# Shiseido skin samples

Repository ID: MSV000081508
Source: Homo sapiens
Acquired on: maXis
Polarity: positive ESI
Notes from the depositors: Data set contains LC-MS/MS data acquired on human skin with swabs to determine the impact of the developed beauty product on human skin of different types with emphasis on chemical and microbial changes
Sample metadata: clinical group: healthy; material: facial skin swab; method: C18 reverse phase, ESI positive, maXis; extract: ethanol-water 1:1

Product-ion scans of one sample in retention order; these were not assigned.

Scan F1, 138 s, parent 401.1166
89.059:4
133.085:5
189.041:8
207.051:6
233.068:12
251.079:8
259.088:5
277.095:12
321.119:10
327.202:12
328.209:3
365.147:100
366.151:19
367.146:4

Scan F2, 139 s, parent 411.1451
189.042:6
207.051:6
233.067:10
251.079:9
277.094:10
321.121:11
365.148:100
366.151:15

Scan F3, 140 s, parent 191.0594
116.966:42
138.029:40
144.063:60
147.037:100
154.996:32
158.970:59
159.068:63
160.992:30
162.001:34
179.002:35
181.033:52

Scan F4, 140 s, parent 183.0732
119.000:3
121.102:3
139.050:8
148.057:4
159.968:13
161.064:36
163.030:3
172.970:3
183.076:100

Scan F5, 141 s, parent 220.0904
126.044:13
130.998:11
145.019:7
154.055:36
155.109:11
163.023:9
167.064:14
175.123:6
176.068:61
181.037:6
198.082:100
207.054:10
208.065:10
211.055:10

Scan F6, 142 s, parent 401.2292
101.057:27
133.083:100
134.094:22
145.082:20
177.110:62
189.111:38
195.122:31
201.126:19
207.120:44
215.131:16
239.150:25
251.154:23
281.016:18
390.667:18

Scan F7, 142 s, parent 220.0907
95.083:11
116.004:16
145.051:13
154.059:39
156.047:12
163.030:8
167.067:18
175.032:13
176.072:58
189.037:14
194.040:12
198.081:100
207.054:24
207.114:16

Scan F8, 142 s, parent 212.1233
95.077:11
122.067:16
166.134:17
167.118:20
175.048:16
181.090:27
183.017:11
193.068:15
193.108:11
194.120:100
194.935:17
195.120:57
202.948:19
203.132:18

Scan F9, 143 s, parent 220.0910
101.061:7
120.073:5
139.051:5
140.058:5
145.050:12
152.054:6
154.060:14
167.063:16
176.069:19
177.064:6
188.133:9
196.082:7
198.082:18
220.095:100

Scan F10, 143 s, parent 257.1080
154.051:23
160.057:49
167.057:62
182.071:23
189.083:34
202.109:33
204.081:100
205.038:22
205.090:47
230.100:23
234.178:25
235.099:88
239.123:23
239.150:87

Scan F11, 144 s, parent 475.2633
101.059:79
133.081:78
145.085:100
151.093:29
187.093:31
195.094:30
207.127:40
269.179:37
291.902:29
345.054:30
388.216:33
388.696:38
392.688:31
420.838:31

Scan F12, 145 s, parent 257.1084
145.060:6
154.054:3
160.057:6
167.061:12
175.023:5
176.070:4
182.070:13
189.079:6
204.083:17
210.155:6
235.097:6
239.147:10
240.152:3
257.112:100

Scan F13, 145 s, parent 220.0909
103.074:7
123.034:6
126.046:7
139.046:10
145.051:33
149.063:6
154.051:17
159.069:7
167.068:23
178.970:6
181.069:7
198.084:24
208.028:8
220.095:100

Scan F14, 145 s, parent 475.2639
89.059:35
101.060:56
129.110:29
133.105:30
145.085:65
177.110:100
189.113:82
195.121:39
219.116:39
263.186:29
325.191:32
413.237:41
439.421:32
440.386:34

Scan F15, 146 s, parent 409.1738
176.072:60
181.097:58
196.097:52
207.071:58
222.122:52
246.149:53
252.077:65
277.091:100
305.057:53
319.889:69
362.838:55
365.066:55
406.226:82
407.209:97

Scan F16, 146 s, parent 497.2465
159.120:26
205.090:35
251.075:29
277.084:31
293.158:25
365.147:27
371.227:29
409.176:100
409.294:27
410.176:30
428.479:32
435.213:75
474.114:26
482.203:25

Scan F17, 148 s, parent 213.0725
112.111:7
138.029:42
147.038:34
158.970:5
160.043:12
160.989:8
168.139:7
177.934:5
178.999:14
182.057:12
193.019:8
205.014:14
206.023:7
213.075:100

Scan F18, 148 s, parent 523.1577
207.053:3
233.071:13
251.076:7
277.094:8
321.126:5
347.125:3
365.147:10
409.174:100
410.179:20
411.173:8
431.151:7
483.210:7
520.315:4
523.165:32

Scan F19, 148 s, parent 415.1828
156.075:7
175.055:9
193.062:31
195.062:9
219.080:13
229.057:11
263.102:10
307.132:9
371.224:12
395.182:100
396.188:6
396.329:7
402.105:7
413.201:9

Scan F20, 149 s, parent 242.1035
113.059:20
154.056:29
157.015:14
163.028:28
198.090:25
209.082:21
219.058:45
220.094:100
223.053:24
224.069:16
224.112:20
227.129:17
230.153:23
233.069:15

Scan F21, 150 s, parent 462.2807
101.059:5
133.083:11
177.109:9
233.153:3
249.090:4
276.149:3
368.885:3
393.204:8
401.237:5
403.183:3
445.262:100
445.314:7
446.265:18
447.277:4

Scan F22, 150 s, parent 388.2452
89.058:9
133.083:15
177.111:18
221.144:6
370.882:4
371.227:100
372.233:17
373.225:3

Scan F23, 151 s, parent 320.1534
99.039:3
107.058:9
116.072:3
135.056:30
136.053:3
163.050:100
163.099:4
164.051:11
181.060:17
236.930:4
291.037:4
298.094:3
299.905:6
302.148:6

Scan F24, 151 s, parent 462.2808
133.086:7
177.117:5
189.118:6
201.128:5
368.877:7
370.879:5
390.851:6
425.279:5
428.850:6
437.135:6
445.264:100
446.268:27
447.280:6
460.201:5

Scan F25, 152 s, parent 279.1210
86.096:66
166.086:28
182.071:100
183.078:27
189.074:47
204.082:83
211.958:22
219.057:49
226.088:51
233.067:29
237.077:25
239.907:25
257.109:36
269.922:24

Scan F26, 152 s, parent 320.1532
89.058:62
106.053:83
142.025:56
163.050:100
164.050:43
167.019:38
174.103:57
181.065:73
233.893:68
251.903:58
252.999:66
272.869:57
303.258:47
308.915:50

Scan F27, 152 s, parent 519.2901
101.058:26
133.086:49
189.110:100
269.157:30
354.840:28
355.166:32
369.888:31
413.242:26
431.948:31
457.051:26
462.483:32
507.496:70
516.249:28
517.274:32

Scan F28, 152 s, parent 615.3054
184.203:73
204.083:81
296.132:91
362.321:98
384.086:66
434.892:67
462.481:71
469.001:96
482.080:100
498.807:69
520.153:75
555.001:69
573.134:76
613.235:67

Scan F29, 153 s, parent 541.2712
131.082:25
138.083:32
221.141:24
242.082:28
290.006:26
321.886:28
404.478:25
419.495:36
424.194:28
479.246:100
484.974:24
489.879:26
502.612:28
539.267:31

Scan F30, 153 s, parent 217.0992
140.038:6
170.944:8
173.143:7
173.169:8
180.951:8
217.102:100

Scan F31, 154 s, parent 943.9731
259.073:61
331.164:42
462.083:33
467.172:31
484.191:37
485.060:51
529.342:39
590.297:49
619.046:50
674.720:57
677.891:43
714.732:100
716.938:77
807.540:60

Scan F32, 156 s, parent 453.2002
191.107:7
192.106:9
249.079:9
257.103:7
265.071:8
272.081:10
323.157:7
326.088:7
356.961:7
412.112:8
420.242:8
438.239:7
450.365:7
451.215:100

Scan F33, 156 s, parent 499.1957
231.114:6
233.067:17
247.100:5
251.077:16
259.087:9
277.097:16
303.108:5
357.135:6
409.175:10
410.188:8
448.444:5
453.198:100
454.198:17
459.276:5

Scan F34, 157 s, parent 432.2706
89.057:10
133.087:9
177.113:11
309.188:3
327.200:3
372.234:8
415.254:100
416.261:13
417.255:3

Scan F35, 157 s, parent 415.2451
89.055:39
95.106:30
107.075:39
117.053:41
133.083:77
177.107:45
178.130:34
199.178:31
221.139:33
267.151:28
338.960:31
339.845:27
368.872:32
399.219:100

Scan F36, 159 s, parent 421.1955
166.155:6
168.071:5
173.126:6
173.953:5
197.129:5
242.067:4
312.130:6
318.157:6
331.174:6
377.127:6
378.912:6
414.217:5
419.218:7
421.201:100

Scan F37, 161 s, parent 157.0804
93.046:15
97.958:30
102.968:13
133.979:10
139.073:14
142.980:21
157.084:100

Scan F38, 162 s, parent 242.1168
89.063:40
133.089:46
139.051:35
144.068:51
147.046:30
189.099:31
193.064:100
197.055:30
197.103:29
202.071:32
203.110:37
219.082:56
223.132:42
225.079:28

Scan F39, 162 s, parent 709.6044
163.035:10
204.080:9
249.114:100
266.152:11
282.117:11
366.180:10
420.321:11
453.184:13
459.280:9
540.100:11
588.917:16
595.090:9
608.947:11
705.381:9

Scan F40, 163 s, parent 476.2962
89.059:8
133.086:19
177.110:14
221.137:5
260.110:3
265.162:3
327.201:4
415.260:3
459.279:100
460.283:24
461.281:5

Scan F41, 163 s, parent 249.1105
161.153:38
173.059:26
187.074:34
189.043:42
192.073:31
205.085:23
207.057:23
209.070:37
214.917:40
218.086:23
227.100:100
232.966:24
233.069:26
239.932:23

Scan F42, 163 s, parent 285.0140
92.048:9
108.041:11
110.061:5
111.113:4
149.093:4
156.010:100
157.012:9
181.048:4
187.102:5
188.070:4
234.065:4
239.150:4
247.914:4
283.178:4

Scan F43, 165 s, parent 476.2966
107.070:44
133.084:85
181.102:52
221.140:79
263.941:47
271.181:43
283.083:43
290.049:52
309.064:42
319.164:50
381.296:47
430.207:54
459.286:100
476.303:91

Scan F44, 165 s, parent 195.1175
89.059:11
131.066:31
152.015:7
158.966:66
161.080:23
176.986:89
177.977:20
179.091:38
188.968:19
193.239:34
195.113:100

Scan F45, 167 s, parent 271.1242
161.060:11
174.072:7
183.078:14
189.042:18
196.084:9
205.090:19
207.053:16
218.096:15
219.081:7
227.103:28
233.069:26
249.115:100
250.126:9
251.080:32

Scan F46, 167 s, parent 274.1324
123.023:32
133.084:80
154.065:29
155.062:41
193.064:58
199.071:40
207.061:40
228.918:35
245.070:39
245.124:28
251.212:40
263.110:48
266.080:32
272.127:100

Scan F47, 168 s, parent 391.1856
119.070:25
167.053:21
198.902:25
204.062:22
225.104:21
254.109:22
271.127:100
273.911:22
328.927:24
331.033:31
332.182:44
333.183:40
388.885:25
389.243:40

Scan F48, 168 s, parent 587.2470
233.070:34
270.168:9
277.098:21
315.995:10
327.137:9
475.017:10
486.568:13
497.229:9
501.499:9
530.763:9
541.255:100
542.251:37
543.253:10
547.940:10

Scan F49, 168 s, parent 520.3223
89.061:10
90.061:3
133.085:22
177.110:16
221.141:8
283.168:4
459.293:3
461.181:3
498.496:3
503.303:100
504.308:20
505.310:9
507.502:3

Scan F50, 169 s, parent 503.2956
84.044:8
89.059:45
117.088:9
133.085:93
177.113:81
189.113:10
265.164:10
269.916:9
283.180:12
309.188:17
354.227:10
454.230:9
485.295:8
503.302:100

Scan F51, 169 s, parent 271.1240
174.073:25
196.089:20
199.926:23
202.105:22
216.942:21
227.008:19
235.106:20
244.760:19
247.046:23
249.113:24
252.125:20
252.964:49
253.117:100
253.147:22

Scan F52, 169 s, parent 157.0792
95.085:4
97.028:6
133.978:8
141.091:10
157.083:100

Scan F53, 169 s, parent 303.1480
138.021:24
189.041:21
189.099:24
192.917:19
201.041:20
211.068:27
221.928:18
225.127:18
251.902:18
267.135:53
268.141:19
284.205:21
285.141:100
303.152:30

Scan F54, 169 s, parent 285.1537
108.042:6
119.073:8
133.084:5
145.078:9
163.079:9
171.093:7
187.037:9
203.131:5
207.133:6
215.130:7
227.042:9
268.865:7
283.165:9
285.157:100

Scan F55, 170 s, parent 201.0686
171.195:2
177.983:2
184.181:5
184.973:9
201.073:100

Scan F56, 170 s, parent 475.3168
133.088:47
147.101:36
180.053:33
202.104:49
203.111:33
214.106:100
315.146:48
395.204:36
396.866:37
407.073:37
446.858:41
459.283:59
472.345:33
473.214:48

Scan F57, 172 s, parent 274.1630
87.042:6
89.059:100
102.065:13
124.080:12
133.084:94
135.104:16
151.134:6
155.101:8
177.111:71
195.130:9
195.911:7
221.137:11
228.016:6
233.074:8

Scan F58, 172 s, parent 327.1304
199.029:9
233.065:24
243.877:7
251.079:34
252.080:8
255.073:10
259.122:9
260.909:7
277.094:28
278.102:8
301.169:7
303.115:8
304.133:100
305.136:10

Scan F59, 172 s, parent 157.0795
102.967:4
120.981:7
157.082:100

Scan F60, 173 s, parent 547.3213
89.059:54
133.085:100
134.088:9
175.095:14
177.111:74
178.114:8
221.136:26
283.173:10
309.192:10
327.202:9
371.229:9
415.255:6
459.275:10
503.310:8

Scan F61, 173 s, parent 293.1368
133.086:3
157.072:3
183.080:3
196.082:4
202.104:2
207.053:4
218.102:4
233.067:8
249.116:12
251.082:9
271.130:8
272.128:5
289.102:3
293.141:100

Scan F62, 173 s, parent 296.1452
123.119:7
124.131:5
126.064:4
157.048:4
200.963:5
217.905:6
233.081:5
235.062:7
250.122:6
250.720:5
252.094:5
257.247:5
263.106:8
296.149:100

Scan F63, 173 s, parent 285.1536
89.063:95
124.119:70
128.936:55
137.102:100
149.029:10
165.085:15
179.104:38
193.065:53
220.053:65
238.205:46
240.151:93
246.148:28
258.064:48
283.170:65

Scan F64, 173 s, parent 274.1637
89.061:97
133.085:88
212.079:74
215.154:62
221.144:68
237.112:75
239.034:67
239.055:64
242.080:74
242.920:98
251.925:100
255.146:60
271.078:70
272.147:81

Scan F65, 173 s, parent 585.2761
215.965:7
235.057:8
252.831:9
334.097:11
345.315:8
367.000:9
375.120:7
382.874:7
515.801:8
525.292:22
535.375:8
570.310:16
583.238:7
583.295:100

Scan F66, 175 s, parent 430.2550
87.037:20
87.049:18
133.088:45
139.048:19
177.110:27
214.070:18
225.092:18
254.996:18
314.842:20
317.117:16
396.972:20
413.236:100
414.241:16
419.180:15

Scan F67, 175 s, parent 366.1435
85.105:51
120.079:30
145.116:33
155.079:34
178.082:37
179.087:27
188.086:39
217.147:27
254.133:49
286.068:40
294.123:100
300.890:27
305.036:52
307.264:35

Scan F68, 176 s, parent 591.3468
89.060:30
133.085:100
134.087:6
177.111:73
219.120:6
221.137:24
239.147:8
283.176:13
309.194:7
327.200:13
371.228:6
415.251:5
503.306:11
547.332:12

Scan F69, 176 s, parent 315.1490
89.058:59
133.085:61
166.087:13
174.074:15
188.103:26
189.049:14
221.138:15
233.067:50
251.082:30
259.080:13
271.125:24
277.095:38
293.143:100
307.678:17

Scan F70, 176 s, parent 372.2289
172.131:25
212.925:28
239.090:23
275.082:21
304.174:20
311.132:25
312.214:100
312.349:22
313.219:22
327.874:24
328.121:20
349.686:24
356.199:22
360.876:22

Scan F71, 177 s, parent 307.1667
89.060:100
133.085:46
144.072:33
166.087:29
177.110:40
184.896:25
188.098:21
210.111:20
217.099:16
221.135:19
263.920:18
266.149:19
305.158:54
307.170:40

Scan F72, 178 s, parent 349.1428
129.104:27
181.056:21
189.039:24
207.051:28
208.134:21
227.277:21
245.878:21
275.089:25
305.096:21
305.120:23
315.159:23
318.174:26
326.143:100
347.121:24

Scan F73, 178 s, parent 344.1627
114.054:3
254.138:100
255.141:13
326.159:7

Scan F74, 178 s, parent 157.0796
95.085:4
102.965:4
115.972:6
120.979:3
121.982:2
142.981:6
157.082:100

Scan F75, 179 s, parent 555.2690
147.071:37
228.006:42
237.098:39
321.872:38
392.818:31
400.121:30
418.161:44
421.972:37
435.761:33
483.171:42
502.784:30
537.269:100
544.746:34
553.273:42

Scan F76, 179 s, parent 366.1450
168.142:91
206.927:50
208.127:88
257.103:47
295.126:46
304.912:49
308.223:100
309.214:49
329.180:45
332.851:65
356.709:64
358.165:51
364.113:45
364.164:66

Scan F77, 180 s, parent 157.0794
95.086:3
123.078:9
131.070:9
133.979:11
138.990:7
157.082:100

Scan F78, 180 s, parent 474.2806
87.041:30
103.039:12
177.106:9
263.167:10
273.161:12
337.117:9
337.170:14
339.177:10
345.152:9
348.175:11
416.971:12
457.268:71
458.276:29
474.288:100

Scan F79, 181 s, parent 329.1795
89.059:67
90.062:18
131.064:15
133.084:100
134.089:18
166.086:28
177.113:44
188.099:23
221.139:52
239.148:23
283.171:75
287.930:16
319.197:25
329.180:49

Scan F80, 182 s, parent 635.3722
89.059:44
131.071:15
133.085:100
134.088:36
177.110:62
221.140:60
283.177:22
309.202:14
355.230:16
415.270:22
547.333:14
626.301:14
627.526:13
633.149:15

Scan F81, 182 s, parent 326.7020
89.060:100
102.080:26
133.086:81
145.052:34
164.102:27
177.106:28
195.120:37
204.991:25
222.143:23
245.765:26
256.825:25
283.168:26
318.196:22
325.178:21

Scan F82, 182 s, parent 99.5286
87.997:98
88.020:27
97.030:100

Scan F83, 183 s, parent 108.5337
90.687:100

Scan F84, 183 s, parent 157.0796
95.087:7
110.093:5
157.082:100

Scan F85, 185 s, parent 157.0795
97.044:4
103.054:4
110.095:3
138.988:5
142.980:9
147.049:5
157.082:100

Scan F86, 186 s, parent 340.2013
80.055:10
89.059:67
102.069:12
133.084:100
146.091:10
151.089:6
177.112:43
178.116:11
221.135:13
266.105:7
283.169:11
309.199:6
327.200:10
331.884:7

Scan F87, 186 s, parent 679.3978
89.057:33
133.085:100
134.067:16
177.108:37
221.135:11
265.166:12
309.189:10
371.229:31
423.698:14
434.062:11
540.984:13
544.031:10
553.076:10
566.909:14

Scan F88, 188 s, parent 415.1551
189.044:8
196.085:9
207.053:20
208.054:7
233.069:18
234.072:9
251.077:22
277.093:8
348.160:13
381.198:14
381.699:30
382.189:7
392.185:100
392.686:40

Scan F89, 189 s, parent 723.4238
89.058:4
131.072:3
133.087:24
175.096:4
177.111:27
221.140:5
265.162:4
283.170:5
289.161:3
309.189:4
327.200:5
441.267:4
635.383:4
723.435:100

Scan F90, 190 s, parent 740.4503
117.088:36
133.087:98
133.109:59
160.102:38
177.106:46
256.880:40
262.833:42
366.991:43
479.251:40
486.926:36
513.276:36
685.298:36
723.448:100
725.436:59

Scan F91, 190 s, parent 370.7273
89.062:24
103.037:15
133.085:100
139.048:15
155.094:20
175.096:14
177.112:39
181.037:15
220.022:16
295.252:20
313.290:17
354.203:16
369.125:13
369.205:23
